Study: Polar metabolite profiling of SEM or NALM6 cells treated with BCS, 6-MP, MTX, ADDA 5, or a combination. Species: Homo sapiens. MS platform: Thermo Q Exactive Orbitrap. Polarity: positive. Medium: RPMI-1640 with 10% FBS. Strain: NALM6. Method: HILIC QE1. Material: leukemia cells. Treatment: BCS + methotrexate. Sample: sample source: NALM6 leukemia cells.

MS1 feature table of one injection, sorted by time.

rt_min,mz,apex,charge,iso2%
1.63,254.084,1.2e5,-,-
1.63,302.244,1.1e5,-,-
1.63,186.149,1.0e5,-,-
1.63,421.129,1.0e5,-,-
1.63,160.097,9.8e4,-,-
1.63,327.007,9.5e4,-,-
1.63,436.341,9.4e4,-,-
1.63,158.165,9.1e4,-,-
1.63,151.021,9.0e4,-,-
1.63,549.232,8.7e4,-,-
1.63,237.169,8.5e4,-,-
1.63,175.123,8.3e4,-,-
1.63,551.170,8.3e4,-,-
1.63,734.568,8.1e4,-,-
1.63,248.091,7.3e4,-,-
1.63,468.241,6.8e4,-,-
1.63,202.144,6.7e4,-,-
1.63,415.389,6.5e4,-,-
1.63,245.072,5.5e4,-,-
1.63,564.223,5.5e4,-,-
1.66,103.086,8.2e5,-,-
1.66,163.097,6.6e5,-,-
1.66,126.102,5.3e5,-,-
1.66,139.074,5.1e5,-,-
1.66,142.097,2.7e5,-,-
1.66,370.167,2.4e5,-,-
1.66,165.113,2.1e5,-,-
1.66,89.071,2.1e5,-,-
1.66,152.034,1.7e5,-,-
1.66,138.102,1.7e5,-,-
1.66,127.086,1.2e5,-,-
1.66,88.112,1.1e5,-,-
1.66,462.361,1.1e5,-,-
1.66,109.063,1.1e5,-,-
1.66,300.216,8.7e4,-,-
1.66,118.122,8.1e4,-,-
1.66,135.055,7.9e4,-,-
1.66,151.050,7.4e4,-,-
1.66,242.175,6.8e4,-,-
1.66,429.182,6.6e4,-,-
1.66,420.116,6.4e4,-,-
1.69,124.097,2.1e5,-,-
1.69,130.159,1.0e5,-,-
1.69,326.105,8.0e4,-,-
1.69,164.067,7.9e4,-,-
1.69,96.044,5.2e4,-,-
1.71,145.170,7.0e4,-,-
1.71,553.186,5.6e4,-,-
1.74,176.139,1.1e5,-,-
1.77,151.096,1.4e5,-,-
1.77,535.175,1.1e5,-,-
1.77,314.341,1.0e5,-,-
1.77,210.094,8.6e4,-,-
1.77,471.269,6.2e4,-,-
1.80,884.542,2.3e5,-,-
1.80,124.040,7.8e4,-,-
1.80,110.060,5.5e4,-,-
1.82,839.561,5.0e5,-,-
1.82,577.518,4.4e5,1,-
1.82,339.289,4.0e5,-,-
1.82,860.540,1.7e5,-,-
1.82,816.568,1.5e5,-,-
1.82,810.527,1.4e5,-,-
1.82,193.143,8.9e4,-,-
1.85,124.050,5.6e5,-,-
1.85,124.125,5.5e5,-,-
1.85,124.094,5.0e5,-,-
1.85,126.102,4.2e5,-,-
1.85,885.547,3.4e5,1,-
1.85,181.108,2.4e5,-,-
1.85,142.097,2.4e5,-,-
1.85,128.118,2.1e5,-,-
1.85,181.990,1.1e5,-,-
1.85,123.446,9.5e4,-,-
1.85,109.076,8.9e4,-,-
1.88,124.099,2.0e5,-,-
1.90,842.586,1.1e5,-,-
1.90,100.508,8.8e4,-,-
1.98,836.543,9.4e5,1,-
1.98,342.191,9.0e5,-,-
1.98,695.358,8.2e5,1,-
1.98,676.302,8.1e5,-,-
1.98,732.340,7.7e5,-,-
1.98,704.521,7.1e5,-,-
1.98,822.634,6.9e5,1,-
1.98,742.535,6.8e5,-,-
1.98,909.544,6.7e5,1,-
1.98,722.510,6.5e5,-,-
1.98,449.148,6.4e5,-,-
1.98,762.528,6.3e5,-,-
1.98,764.522,5.8e5,-,-
1.98,840.572,5.7e5,-,-
1.98,778.573,5.5e5,-,-
1.98,691.313,4.9e5,-,-
1.98,882.599,4.8e5,-,-
1.98,738.542,4.7e5,-,-
1.98,902.393,4.6e5,1,-
1.98,892.977,4.6e5,-,-
1.98,625.518,4.6e5,-,-
1.98,880.586,4.4e5,-,-
1.98,692.296,4.3e5,-,-
1.98,785.651,4.2e5,-,-
1.98,85.398,3.6e5,-,-
1.98,876.558,3.2e5,-,-
1.98,702.537,3.0e5,-,-
2.01,742.573,9.6e5,1,-
2.01,820.618,9.5e5,1,-
2.01,209.117,9.2e5,-,-
2.01,84.619,9.0e5,-,-
2.01,780.588,8.8e5,1,-
2.01,663.453,8.5e5,-,-
2.01,90.066,8.4e5,-,-
2.01,299.161,8.4e5,-,-
2.01,78.174,8.1e5,-,-
2.01,87.398,7.7e5,-,-
2.01,678.469,7.6e5,-,-
2.01,89.842,7.5e5,-,-
2.01,800.613,7.3e5,1,-
2.01,814.684,6.9e5,1,-
2.01,798.597,6.9e5,1,-
2.01,680.479,6.8e5,-,-
2.01,84.285,6.6e5,-,-
2.01,352.320,6.6e5,-,-
2.01,811.666,6.5e5,1,-
2.01,81.393,6.5e5,-,-
2.01,81.618,6.4e5,-,-
2.01,407.000,6.4e5,-,-
2.01,804.552,6.4e5,1,-
2.01,295.190,6.3e5,-,-
2.01,672.271,6.3e5,-,-
2.01,86.950,6.2e5,-,-
2.01,664.456,6.1e5,-,-
2.01,502.040,6.1e5,-,-
2.01,336.325,6.1e5,-,-
2.01,425.011,6.0e5,-,-
2.01,293.174,5.9e5,-,-
2.01,774.634,5.8e5,1,-
2.01,666.433,5.7e5,-,-
2.01,472.339,5.7e5,-,-
2.01,680.521,5.5e5,-,-
2.01,549.977,5.4e5,-,-
2.01,87.511,5.3e5,-,-
2.01,221.117,5.3e5,-,-
2.01,90.064,5.0e5,-,-
2.01,89.840,4.9e5,-,-
2.01,84.283,4.9e5,-,-
2.01,658.291,4.9e5,-,-
2.01,87.063,4.8e5,-,-
2.01,554.287,4.8e5,-,-
2.01,354.336,4.7e5,-,-
2.01,502.243,4.7e5,-,-
2.01,81.506,4.7e5,-,-
2.01,822.598,4.6e5,-,-
2.01,862.627,4.6e5,-,-
2.01,78.173,4.6e5,-,-
2.01,506.257,4.5e5,-,-
2.01,716.522,4.4e5,-,-
2.01,764.557,4.3e5,-,-
2.01,558.318,4.2e5,-,-
2.01,90.178,4.1e5,-,-
2.01,520.508,4.1e5,-,-
2.01,478.964,4.0e5,-,-
2.01,664.526,4.0e5,-,-
2.01,87.175,3.8e5,-,-
2.01,87.509,3.8e5,-,-
2.01,89.954,3.6e5,-,-
2.01,776.555,3.6e5,-,-
2.01,193.122,3.6e5,-,-
2.01,85.394,3.5e5,-,-
2.01,694.464,3.4e5,-,-
2.01,536.503,3.4e5,-,-
2.01,357.214,3.4e5,-,-
2.01,824.649,3.3e5,-,-
2.01,87.061,3.3e5,-,-
2.01,267.195,3.1e5,-,-
2.01,81.617,3.1e5,-,-
2.01,85.174,3.0e5,-,-
2.01,448.232,3.0e5,-,-
2.01,824.613,3.0e5,-,-
2.01,150.127,3.0e5,-,-
2.01,79.841,2.8e5,-,-
2.01,90.176,2.5e5,-,-
2.04,689.558,9.6e5,-,-
2.04,650.438,9.6e5,1,-
2.04,275.112,9.5e5,-,-
2.04,369.238,8.9e5,-,-
2.04,380.190,7.7e5,-,-
2.04,453.368,7.3e5,-,-
2.04,818.636,7.2e5,1,-
2.04,237.112,7.2e5,-,-
2.04,468.974,6.5e5,-,-
2.04,530.323,5.4e5,-,-
2.04,465.343,4.7e5,-,-
2.04,340.248,4.5e5,-,-
2.04,740.556,4.2e5,-,-
2.04,684.201,4.1e5,-,-
2.04,378.968,4.1e5,-,-
2.04,730.572,4.1e5,-,-
2.04,412.389,3.8e5,-,-
2.04,556.302,3.8e5,-,-
2.04,731.605,3.8e5,-,-
2.04,322.295,3.7e5,-,-
2.04,278.094,3.6e5,-,-
2.04,450.306,3.5e5,-,-
2.04,529.431,3.4e5,-,-
2.04,700.572,3.0e5,-,-
2.04,302.232,2.5e5,-,-
2.06,532.084,9.2e5,-,-
2.06,387.192,8.8e5,-,-
2.06,254.211,7.5e5,-,-
2.06,269.211,6.8e5,-,-
2.06,272.222,6.6e5,-,-
2.06,524.335,6.4e5,-,-
2.06,445.245,6.3e5,-,-
2.06,343.187,6.0e5,-,-
2.06,839.634,4.9e5,-,-
2.06,401.341,4.6e5,-,-
2.06,277.237,4.5e5,-,-
2.06,251.200,4.5e5,-,-
2.06,237.184,4.3e5,-,-
2.06,378.987,4.2e5,-,-
2.06,473.083,4.2e5,-,-
2.06,279.158,3.8e5,-,-
2.06,241.179,3.4e5,-,-
2.06,428.384,3.1e5,-,-
2.09,195.138,7.1e5,-,-
2.09,277.200,6.6e5,-,-
2.09,332.069,6.3e5,-,-
2.09,526.292,6.2e5,-,-
2.09,294.227,5.6e5,-,-
2.09,568.339,5.6e5,-,-
2.09,331.001,5.1e5,-,-
2.09,255.159,4.8e5,-,-
2.09,291.252,4.7e5,-,-
2.09,482.324,4.6e5,-,-
2.09,368.263,4.5e5,-,-
2.09,528.308,4.1e5,-,-
2.09,429.086,4.0e5,-,-
2.09,480.308,4.0e5,-,-
2.09,240.195,4.0e5,-,-
2.09,258.206,3.7e5,-,-
2.09,300.216,3.2e5,-,-
2.09,608.388,3.0e5,-,-
2.09,681.482,2.7e5,-,-
2.11,401.108,9.3e5,-,-
2.11,546.355,8.0e5,-,-
2.11,386.020,7.6e5,-,-
2.11,550.350,7.6e5,-,-
2.11,384.295,7.1e5,-,-
2.11,485.358,6.2e5,-,-
2.11,356.014,6.1e5,-,-
2.11,163.148,6.1e5,-,-
2.11,373.061,5.8e5,-,-
2.11,279.180,5.8e5,-,-
2.11,181.158,5.5e5,-,-
2.11,522.320,5.4e5,-,-
2.11,461.206,5.0e5,-,-
2.11,310.222,4.7e5,-,-
2.11,352.132,4.6e5,-,-
2.11,570.355,4.6e5,-,-
2.11,227.164,4.5e5,-,-
2.11,288.253,4.3e5,-,-
2.11,276.195,4.2e5,-,-
2.11,445.177,3.8e5,-,-
2.11,374.362,3.5e5,-,-
2.11,508.375,3.2e5,-,-
2.11,121.101,2.7e5,-,-
2.11,480.344,2.6e5,-,-
2.11,296.206,2.5e5,-,-
2.14,250.062,9.6e5,-,-
2.14,209.153,9.2e5,-,-
2.14,208.169,7.7e5,-,-
2.14,269.138,6.8e5,-,-
2.14,512.123,5.3e5,-,-
2.14,235.153,4.9e5,-,-
2.14,326.253,4.7e5,-,-
2.14,225.148,4.5e5,-,-
2.14,211.169,4.4e5,-,-
2.17,207.159,5.2e5,-,-
2.17,328.109,5.1e5,-,-
2.17,225.196,4.2e5,-,-
2.17,211.132,3.8e5,-,-
2.17,202.143,3.0e5,-,-
2.17,482.360,2.5e5,-,-
2.17,229.143,2.4e5,-,-
2.19,217.107,9.6e5,-,-
2.19,214.180,8.6e5,-,-
2.19,494.323,8.5e5,-,-
2.19,318.054,8.5e5,-,-
2.19,520.332,7.0e5,-,-
2.19,517.121,6.5e5,-,-
2.19,166.159,6.0e5,-,-
2.19,167.106,5.9e5,-,-
2.19,392.028,5.7e5,-,-
2.19,184.169,5.7e5,-,-
2.19,260.185,5.2e5,-,-
2.19,427.095,5.0e5,-,-
2.19,181.122,4.4e5,-,-
2.19,209.059,3.9e5,-,-
2.19,175.148,3.6e5,-,-
2.19,149.132,3.3e5,-,-
2.19,305.076,3.2e5,-,-
2.19,113.059,3.0e5,-,-
2.19,359.098,2.7e5,-,-
2.19,435.042,2.6e5,-,-
2.22,312.114,9.2e5,-,-
2.22,163.133,9.0e5,-,-
2.22,236.047,8.1e5,-,-
2.22,515.069,7.4e5,-,-
2.22,536.096,6.1e5,-,-
2.22,193.158,5.7e5,-,-
2.22,395.995,5.4e5,-,-
2.22,153.091,5.0e5,-,-
2.22,211.096,3.9e5,-,-
2.22,403.070,3.7e5,-,-
2.22,112.075,3.7e5,-,-
2.22,238.089,3.6e5,-,-
2.22,200.164,3.4e5,-,-
2.22,413.022,3.2e5,-,-
2.22,265.164,3.1e5,-,-
2.22,128.070,2.9e5,-,-
2.22,244.154,2.5e5,-,-
2.22,151.112,2.3e5,-,-
2.25,302.196,7.9e5,-,-
2.25,310.110,7.4e5,-,-
2.25,325.048,7.2e5,-,-
2.25,209.092,5.4e5,-,-
2.25,203.062,5.3e5,-,-
2.25,220.133,5.2e5,-,-
2.25,240.159,5.1e5,-,-
2.25,444.379,4.8e5,-,-
2.25,223.107,4.5e5,-,-
2.25,311.114,4.1e5,-,-
2.25,178.122,3.9e5,-,-
2.25,228.159,3.5e5,-,-
2.25,288.289,3.2e5,-,-
2.25,155.106,3.1e5,-,-
2.25,316.321,2.7e5,-,-
2.25,194.154,2.5e5,-,-
2.25,147.080,2.3e5,-,-
2.25,190.050,2.3e5,-,-
2.25,135.101,2.0e5,-,-
2.27,435.150,9.2e5,-,-
2.27,331.139,9.0e5,-,-
2.27,421.135,8.7e5,-,-
2.27,258.169,8.2e5,-,-
2.27,364.059,7.8e5,-,-
2.27,353.116,7.3e5,-,-
2.27,506.086,7.3e5,-,-
2.27,423.150,7.3e5,-,-
2.27,247.088,7.2e5,-,-
2.27,535.022,6.4e5,-,-
2.27,505.112,6.3e5,-,-
2.27,358.064,6.3e5,-,-
2.27,307.092,5.7e5,-,-
2.27,239.139,5.4e5,-,-
2.27,294.108,5.0e5,-,-
2.27,183.101,4.5e5,-,-
2.27,180.102,4.3e5,-,-
2.27,89.842,3.5e5,-,-
2.27,202.180,3.5e5,-,-
2.27,227.127,3.3e5,-,-
2.27,819.641,3.1e5,-,-
2.27,313.129,3.0e5,-,-
2.30,287.232,6.6e5,-,-
2.30,150.078,5.6e5,-,-
2.30,363.079,4.3e5,-,-
2.35,153.077,9.4e5,-,-
2.35,255.061,6.6e5,-,-
2.35,296.087,6.6e5,-,-
2.35,311.048,6.5e5,-,-
2.35,114.066,6.4e5,-,-
2.35,101.071,6.3e5,-,-
2.35,111.066,6.1e5,-,-
2.35,112.050,5.7e5,-,-
2.35,280.092,5.4e5,-,-
2.35,155.092,5.3e5,-,-
2.35,138.066,5.2e5,-,-
2.35,149.082,4.3e5,-,-
2.35,178.108,3.9e5,-,-
2.35,369.351,3.9e5,-,-
2.35,282.108,3.6e5,-,-
2.35,76.039,3.5e5,-,-
2.35,493.120,3.3e5,-,-
2.35,328.077,3.1e5,-,-
2.35,314.098,3.0e5,-,-
2.35,117.066,2.9e5,-,-
2.35,288.082,2.7e5,-,-
2.35,85.076,2.4e5,-,-
2.35,312.082,2.3e5,-,-
2.35,159.113,2.1e5,-,-
2.35,102.055,1.9e5,-,-
2.35,120.102,1.8e5,-,-
2.35,84.044,1.5e5,-,-
2.35,179.063,1.4e5,-,-
2.38,74.060,2.4e5,-,-
2.38,112.087,2.3e5,-,-
2.38,115.050,2.0e5,-,-
2.38,103.086,1.7e5,-,-
2.38,213.098,9.8e4,-,-
